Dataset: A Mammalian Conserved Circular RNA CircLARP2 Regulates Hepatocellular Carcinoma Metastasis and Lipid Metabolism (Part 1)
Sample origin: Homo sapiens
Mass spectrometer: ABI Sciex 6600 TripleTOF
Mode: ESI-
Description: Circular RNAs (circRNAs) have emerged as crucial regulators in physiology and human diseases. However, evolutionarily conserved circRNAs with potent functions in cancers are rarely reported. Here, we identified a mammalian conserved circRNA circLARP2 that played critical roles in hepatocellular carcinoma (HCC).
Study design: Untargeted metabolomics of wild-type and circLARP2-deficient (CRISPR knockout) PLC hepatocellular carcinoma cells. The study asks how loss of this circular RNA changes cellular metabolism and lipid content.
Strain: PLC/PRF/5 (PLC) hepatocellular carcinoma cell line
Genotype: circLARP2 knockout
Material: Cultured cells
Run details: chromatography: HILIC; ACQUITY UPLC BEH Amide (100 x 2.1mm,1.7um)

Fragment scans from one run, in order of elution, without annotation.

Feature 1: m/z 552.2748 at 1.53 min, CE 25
327.2341	1000
283.2442	631
242.0437	218
140.0115	197
229.1961	110
196.0380	106
267.2343	84
224.0705	76
78.9580	57
242.0827	34
492.3142	33
135.1162	24
139.0364	23
119.0863	23

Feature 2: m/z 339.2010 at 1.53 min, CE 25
339.2010	1000

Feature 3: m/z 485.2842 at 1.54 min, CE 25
485.2845	1000
469.2513	6

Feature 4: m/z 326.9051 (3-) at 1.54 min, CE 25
174.9560	1000
146.9384	404
190.9278	361
283.2451	175
213.9830	137
102.9482	92
87.4490	67
293.7658	65
217.0912	62
242.9442	62
259.9994	58
144.4246	55
754.8718	55
92.3662	53

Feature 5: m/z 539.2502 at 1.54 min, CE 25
254.2213	1000
479.2987	875
253.2177	632
214.1479	94
224.0711	85
214.1273	74
478.2968	70
507.8800	58
346.0104	54
169.0297	50
144.0871	46
367.6992	46

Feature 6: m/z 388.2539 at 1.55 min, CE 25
388.2539	1000
174.9554	8
214.0406	5

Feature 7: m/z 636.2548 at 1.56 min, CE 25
303.2336	1000
500.2820	864
214.0389	375
568.2581	215
122.9399	139
536.6889	139
310.0199	131
196.0385	125
119.8863	121
139.1773	120
239.0057	116

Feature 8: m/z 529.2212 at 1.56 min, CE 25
304.2368	1000
303.2342	287
214.2276	96
140.0109	74
214.2075	56
262.9374	51
242.0424	50
174.9568	47
218.7479	44
77.9278	42
409.1559	40
296.0171	39
86.9697	37

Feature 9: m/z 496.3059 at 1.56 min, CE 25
436.2845	1000
152.9955	629
271.2291	327
213.8231	317
409.2387	257
485.2922	154
376.9464	149
304.2822	135
159.1534	134

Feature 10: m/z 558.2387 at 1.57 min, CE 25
303.2335	1000
500.2798	576
174.9561	128
217.9061	122

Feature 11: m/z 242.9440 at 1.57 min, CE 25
174.9558	1000
146.9607	259

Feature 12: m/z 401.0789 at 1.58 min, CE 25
331.1107	1000
112.9848	681
357.0889	632
313.0981	609
180.9731	203
248.9046	112
120.1447	92
